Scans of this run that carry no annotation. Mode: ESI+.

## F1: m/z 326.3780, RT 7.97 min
+++ [>20%] at m/z 326.378, 186.222.

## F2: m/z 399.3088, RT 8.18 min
+++ [>20%] at m/z 399.307, 184.074.
++ [5-20%] at m/z 337.207, 264.268, 175.015.
+ [<5%] at m/z 231.078, 177.015, 124.999.

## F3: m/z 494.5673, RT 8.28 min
+++ [>20%] at m/z 494.565.
++ [5-20%] at m/z 441.216, 363.171, 307.112.
+ [<5%] at m/z 492.552.

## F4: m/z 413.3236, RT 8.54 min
+++ [>20%] at m/z 413.325, 410.472.
++ [5-20%] at m/z 411.472.

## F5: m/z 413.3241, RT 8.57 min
+++ [>20%] at m/z 413.322, 411.475, 410.475.

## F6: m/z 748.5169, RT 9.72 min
+++ [>20%] at m/z 745.480, 577.518, 576.507, 575.504, 148.997.
++ [5-20%] at m/z 746.486, 620.472, 619.471, 578.522, 184.073.

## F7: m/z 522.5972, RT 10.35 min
+++ [>20%] at m/z 522.600, 520.583.
++ [5-20%] at m/z 381.325, 270.314.

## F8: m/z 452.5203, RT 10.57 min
+++ [>20%] at m/z 452.519.
++ [5-20%] at m/z 187.036.
+ [<5%] at m/z 205.047.

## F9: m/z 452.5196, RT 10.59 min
+++ [>20%] at m/z 452.520, 187.036.
+ [<5%] at m/z 188.041.

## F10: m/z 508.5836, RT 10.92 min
+++ [>20%] at m/z 508.580, 506.531.
+ [<5%] at m/z 464.525, 282.278, 270.318, 256.302, 256.265, 97.099.

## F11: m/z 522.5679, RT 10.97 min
+++ [>20%] at m/z 522.563, 520.580.
+ [<5%] at m/z 519.564, 381.336, 299.313, 298.310, 270.278.

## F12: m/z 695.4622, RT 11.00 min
+++ [>20%] at m/z 695.465, 601.523, 599.499, 598.489, 597.487, 576.510, 575.502, 120.965.
++ [5-20%] at m/z 602.523, 577.510.

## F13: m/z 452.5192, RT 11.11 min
+++ [>20%] at m/z 452.521.
++ [5-20%] at m/z 187.035.

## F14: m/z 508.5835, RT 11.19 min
+++ [>20%] at m/z 508.584, 506.535, 282.279.
++ [5-20%] at m/z 299.304, 283.283, 254.249.
+ [<5%] at m/z 464.521, 310.311, 281.296, 253.266.

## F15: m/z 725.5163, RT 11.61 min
+++ [>20%] at m/z 600.505, 599.503.
++ [5-20%] at m/z 723.488, 602.517, 601.512, 439.383, 337.272, 263.239, 183.042, 148.998.

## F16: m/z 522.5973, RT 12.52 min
+++ [>20%] at m/z 522.598, 520.585.
+ [<5%] at m/z 270.319, 270.279.

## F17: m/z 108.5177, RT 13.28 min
+++ [>20%] at m/z 106.016, 101.948, 99.948, 97.009, 90.948, 87.004, 72.938, 57.937.
++ [5-20%] at m/z 100.944, 88.003.

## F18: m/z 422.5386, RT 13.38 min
+++ [>20%] at m/z 167.023, 149.013, 131.001.
++ [5-20%] at m/z 376.519, 317.492, 308.493, 307.495.

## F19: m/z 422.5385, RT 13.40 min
+++ [>20%] at m/z 167.025, 149.012, 131.002.
++ [5-20%] at m/z 302.932.

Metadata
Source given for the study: food metagenome
Instrument: maXis
Extract: ethanol extraction
Method: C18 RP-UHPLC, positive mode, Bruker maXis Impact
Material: Monster (probably)
Beverage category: soda
Project: GFOP beverage
